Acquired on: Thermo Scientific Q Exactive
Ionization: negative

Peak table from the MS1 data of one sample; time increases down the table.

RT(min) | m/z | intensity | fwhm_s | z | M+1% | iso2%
7.15 | 280.028 | 6.3e4 | 20 | - | - | -
7.15 | 329.087 | 4.9e4 | 14 | - | - | -
7.15 | 241.050 | 4.5e4 | 16 | - | - | -
7.16 | 481.164 | 3.1e5 | 12 | 1 | 19 | -
7.16 | 196.054 | 2.4e5 | 15 | 1 | 21 | -
7.16 | 649.215 | 8.3e4 | 10 | 1 | 29 | -
7.16 | 566.141 | 7.0e4 | 14 | - | - | -
7.16 | 107.025 | 6.5e4 | 12 | - | - | -
7.16 | 106.025 | 6.0e4 | 4 | - | - | -
7.16 | 105.019 | 4.9e4 | 6 | - | - | -
7.17 | 398.090 | 1.7e5 | 15 | 1 | 13 | -
7.17 | 143.046 | 6.3e4 | 23 | - | - | -
7.17 | 97.041 | 6.1e4 | 37 | - | - | -
7.18 | 146.059 | 3.2e5 | 16 | - | - | -
7.18 | 125.036 | 1.6e5 | 17 | - | - | -
7.18 | 137.024 | 1.3e5 | 143 | - | - | -
7.18 | 135.045 | 1.2e5 | 8 | - | - | -
7.18 | 348.087 | 1.0e5 | 11 | - | - | -
7.18 | 115.921 | 5.1e4 | 22 | - | - | -
7.19 | 118.993 | 2.3e5 | 6 | - | - | -
7.19 | 203.020 | 7.2e4 | 22 | - | - | -
7.20 | 136.863 | 5.4e4 | 27 | - | - | -
7.21 | 243.039 | 4.8e4 | 17 | - | - | -
7.23 | 145.117 | 2.8e5 | 6 | - | - | -
7.23 | 119.076 | 2.1e5 | 10 | - | - | -
7.24 | 250.145 | 1.4e5 | 504 | - | - | -
7.24 | 157.062 | 5.1e4 | 35 | - | - | -
7.24 | 250.104 | 4.6e4 | 12 | - | - | -
7.25 | 152.986 | 5.0e4 | 7 | - | - | -
7.25 | 126.020 | 4.5e4 | 14 | - | - | -
7.26 | 166.016 | 7.8e4 | 76 | - | - | -
7.26 | 265.021 | 5.3e4 | 25 | - | - | -
7.26 | 440.137 | 5.2e4 | 13 | - | - | -
7.27 | 145.006 | 1.7e5 | 11 | - | - | -
7.28 | 272.086 | 2.9e5 | 15 | 1 | 10 | -
7.29 | 72.009 | 1.9e5 | 44 | - | - | -
7.30 | 113.036 | 4.5e4 | 26 | - | - | -
7.31 | 102.028 | 5.1e4 | 15 | - | - | -
7.31 | 166.036 | 5.1e4 | 19 | - | - | -
7.31 | 313.065 | 5.0e4 | 7 | - | - | -
7.32 | 131.046 | 8.9e4 | 18 | - | - | -
7.34 | 141.071 | 2.4e5 | 14 | - | - | -
7.34 | 119.077 | 2.1e5 | 5 | - | - | -
7.34 | 227.937 | 7.7e4 | 7 | - | - | -
7.34 | 104.070 | 6.9e4 | 7 | - | - | -
7.34 | 106.025 | 6.8e4 | 9 | - | - | -
7.34 | 166.996 | 5.2e4 | 9 | - | - | -
7.35 | 186.038 | 3.2e5 | 23 | - | - | -
7.35 | 252.021 | 1.0e5 | 34 | - | - | -
7.35 | 294.068 | 9.5e4 | 15 | - | - | -
7.37 | 136.863 | 4.5e4 | 5 | - | - | -
7.37 | 269.003 | 4.4e4 | 8 | - | - | -
7.38 | 182.009 | 2.8e5 | 7 | - | - | -
7.38 | 94.030 | 2.3e5 | 13 | - | - | -
7.38 | 135.045 | 1.1e5 | 20 | - | - | -
7.38 | 231.060 | 8.7e4 | 17 | - | - | -
7.38 | 144.028 | 6.4e4 | 20 | - | - | -
7.38 | 188.018 | 5.1e4 | 23 | - | - | -
7.39 | 140.964 | 2.1e5 | 13 | - | - | -
7.39 | 104.001 | 6.4e4 | 15 | - | - | -
7.39 | 268.041 | 4.4e4 | 20 | - | - | -
7.42 | 251.071 | 1.5e5 | 10 | - | - | -
7.42 | 231.981 | 6.6e4 | 21 | - | - | -
7.43 | 118.993 | 2.2e5 | 19 | - | - | -
7.43 | 208.020 | 1.1e5 | 19 | - | - | -
7.46 | 105.019 | 4.4e4 | 3 | - | - | -
7.48 | 98.967 | 6.9e4 | 68 | - | - | -
7.49 | 241.156 | 2.3e5 | 147 | - | - | -
7.50 | 200.023 | 7.2e4 | 67 | - | - | -
7.51 | 106.041 | 1.2e5 | 5 | - | - | -
7.53 | 203.023 | 8.3e4 | 39 | - | - | -
7.53 | 308.099 | 4.7e4 | 14 | - | - | -
7.54 | 119.077 | 2.1e5 | 10 | - | - | -
7.54 | 141.071 | 2.0e5 | 11 | - | - | -
7.56 | 99.045 | 5.2e4 | 29 | - | - | -
7.57 | 140.963 | 1.8e5 | 3 | - | - | -
7.58 | 86.025 | 9.5e4 | 71 | - | - | -
7.58 | 165.020 | 7.2e4 | 85 | - | - | -
7.61 | 348.087 | 1.4e5 | 10 | 1 | 16 | -
7.61 | 171.006 | 8.1e4 | 14 | - | - | -
7.63 | 118.993 | 2.0e5 | 6 | - | - | -
7.63 | 253.009 | 4.6e4 | 14 | - | - | -
7.64 | 211.134 | 1.2e5 | 102 | - | - | -
7.64 | 319.091 | 1.1e5 | 15 | - | - | -
7.64 | 318.096 | 9.5e4 | 16 | - | - | -
7.64 | 237.084 | 8.5e4 | 18 | - | - | -
7.64 | 398.120 | 5.4e4 | 13 | - | - | -
7.64 | 400.099 | 4.9e4 | 9 | - | - | -
7.66 | 192.988 | 5.2e4 | 13 | - | - | -
7.67 | 141.071 | 1.7e5 | 7 | - | - | -
7.68 | 119.077 | 2.0e5 | 7 | - | - | -
7.71 | 135.045 | 1.1e5 | 15 | - | - | -
7.73 | 119.077 | 2.0e5 | 5 | - | - | -
7.73 | 141.071 | 1.7e5 | 5 | - | - | -
7.73 | 145.971 | 7.8e4 | 47 | - | - | -
7.74 | 118.994 | 1.9e5 | 7 | - | - | -
7.74 | 204.970 | 1.6e5 | 52 | - | - | -
7.74 | 246.981 | 1.1e5 | 53 | - | - | -
7.74 | 256.091 | 9.8e4 | 16 | - | - | -
7.74 | 259.066 | 9.0e4 | 14 | - | - | -
7.74 | 228.932 | 8.3e4 | 47 | - | - | -
7.74 | 270.942 | 5.1e4 | 45 | - | - | -
7.74 | 430.390 | 4.5e4 | 81 | - | - | -
7.74 | 132.086 | 4.4e4 | 16 | - | - | -
7.76 | 196.070 | 6.1e4 | 16 | - | - | -
7.76 | 278.073 | 5.7e4 | 14 | - | - | -
7.79 | 118.993 | 2.0e5 | 7 | - | - | -
7.79 | 140.963 | 1.6e5 | 7 | - | - | -
7.80 | 146.908 | 8.2e4 | 9 | - | - | -
7.81 | 118.023 | 9.3e4 | 13 | - | - | -
7.81 | 105.954 | 6.0e4 | 7 | - | - | -
7.81 | 148.970 | 5.8e4 | 58 | - | - | -
7.82 | 181.135 | 3.3e5 | 146 | - | - | -
7.82 | 187.109 | 1.3e5 | 17 | - | - | -
7.83 | 263.009 | 4.9e4 | 7 | - | - | -
7.84 | 119.076 | 2.0e5 | 10 | - | - | -
7.84 | 273.053 | 4.6e4 | 9 | - | - | -
7.85 | 143.991 | 2.6e5 | 55 | - | - | -
7.86 | 251.071 | 2.4e5 | 9 | 1 | 9 | -
7.86 | 134.895 | 2.4e5 | 98 | - | - | -
7.88 | 141.070 | 1.6e5 | 10 | - | - | -
7.89 | 136.892 | 7.9e4 | 92 | - | - | -
7.89 | 325.184 | 5.4e4 | 88 | - | - | -
7.89 | 249.956 | 5.0e4 | 44 | - | - | -
7.90 | 212.093 | 5.0e4 | 11 | - | - | -
7.91 | 404.105 | 4.6e4 | 30 | - | - | -
7.94 | 236.980 | 4.8e4 | 15 | - | - | -
7.94 | 451.086 | 4.5e4 | 13 | - | - | -
7.95 | 118.993 | 2.0e5 | 2 | - | - | -
7.95 | 140.963 | 1.4e5 | 2 | - | - | -
7.95 | 135.045 | 1.2e5 | 19 | - | - | -
7.95 | 296.942 | 9.7e4 | 23 | - | - | -
7.95 | 146.908 | 7.6e4 | 2 | - | - | -
7.95 | 378.055 | 5.3e4 | 15 | - | - | -
7.96 | 152.002 | 3.6e5 | 19 | - | - | -
7.96 | 299.026 | 2.5e5 | 17 | - | - | -
7.96 | 296.052 | 2.4e5 | 18 | - | - | -
7.96 | 119.077 | 2.2e5 | 3 | - | - | -
7.96 | 341.995 | 5.2e4 | 18 | - | - | -
7.97 | 236.030 | 1.5e5 | 18 | - | - | -
7.97 | 318.033 | 1.0e5 | 18 | - | - | -
7.97 | 321.008 | 7.4e4 | 18 | - | - | -
7.97 | 269.248 | 4.4e4 | 102 | - | - | -
7.99 | 106.025 | 6.3e4 | 10 | - | - | -
8.02 | 320.092 | 3.0e5 | 14 | - | - | -
8.02 | 342.074 | 4.6e4 | 15 | - | - | -
8.05 | 131.035 | 2.5e5 | 55 | - | - | -
8.07 | 183.984 | 6.3e4 | 32 | - | - | -
8.10 | 144.067 | 8.0e4 | 25 | - | - | -
8.10 | 278.000 | 6.5e4 | 65 | - | - | -
8.10 | 252.930 | 5.1e4 | 35 | - | - | -
8.11 | 162.960 | 1.7e5 | 50 | - | - | -
8.11 | 347.103 | 1.7e5 | 13 | 1 | 12 | -
8.11 | 207.945 | 1.2e5 | 43 | - | - | -
8.11 | 188.939 | 1.1e5 | 46 | - | - | -
8.11 | 172.958 | 8.7e4 | 58 | - | - | -
8.11 | 182.989 | 6.1e4 | 69 | - | - | -
8.12 | 181.009 | 2.6e5 | 55 | - | - | -
8.12 | 119.076 | 1.9e5 | 6 | - | - | -
8.12 | 141.070 | 1.4e5 | 5 | - | - | -
8.13 | 101.981 | 1.1e5 | 48 | - | - | -
8.15 | 106.041 | 1.3e5 | 2 | - | - | -
8.17 | 243.179 | 6.7e4 | 89 | - | - | -
8.18 | 292.998 | 5.2e4 | 9 | - | - | -
8.19 | 235.953 | 1.3e5 | 35 | - | - | -
8.19 | 290.023 | 6.9e4 | 7 | - | - | -
8.19 | 84.028 | 5.6e4 | 110 | - | - | -
8.19 | 278.013 | 5.3e4 | 9 | - | - | -
8.19 | 146.102 | 5.1e4 | 7 | - | - | -
8.20 | 118.993 | 2.5e5 | 4 | - | - | -
8.20 | 253.005 | 1.8e5 | 9 | - | - | -
8.20 | 140.963 | 1.7e5 | 5 | - | - | -
8.20 | 228.160 | 7.8e4 | 35 | - | - | -
8.20 | 266.005 | 5.9e4 | 14 | - | - | -
8.21 | 250.031 | 3.7e5 | 11 | 1 | 7 | -
8.21 | 122.025 | 2.2e5 | 22 | - | - | -
8.21 | 99.009 | 1.7e5 | 13 | - | - | -
8.21 | 135.045 | 1.2e5 | 2 | - | - | -
8.21 | 273.992 | 9.9e4 | 10 | - | - | -
8.21 | 332.034 | 6.1e4 | 7 | - | - | -
8.22 | 228.049 | 3.1e5 | 17 | - | - | -
8.22 | 194.906 | 1.7e5 | 36 | - | - | -
8.22 | 359.045 | 1.2e5 | 8 | - | - | -
8.22 | 208.020 | 1.0e5 | 11 | - | - | -
8.22 | 236.953 | 4.9e4 | 39 | - | - | -
8.23 | 337.063 | 2.0e5 | 15 | - | - | -
8.23 | 145.051 | 1.9e5 | 59 | - | - | -
8.23 | 140.964 | 1.7e5 | 6 | - | - | -
8.25 | 212.093 | 1.0e5 | 6 | - | - | -
8.26 | 173.045 | 8.6e4 | 28 | - | - | -
8.26 | 171.958 | 6.0e4 | 15 | - | - | -
8.27 | 161.045 | 3.2e5 | 22 | - | - | -
8.27 | 129.019 | 2.9e5 | 9 | - | - | -
8.28 | 166.014 | 3.2e5 | 27 | - | - | -
8.28 | 119.077 | 3.0e5 | 12 | - | - | -
8.28 | 141.071 | 1.8e5 | 14 | - | - | -
8.28 | 174.041 | 6.0e4 | 7 | - | - | -
8.28 | 410.061 | 4.8e4 | 6 | - | - | -
8.28 | 784.150 | 4.6e4 | 6 | - | - | -
8.30 | 103.040 | 4.1e5 | 14 | - | - | -
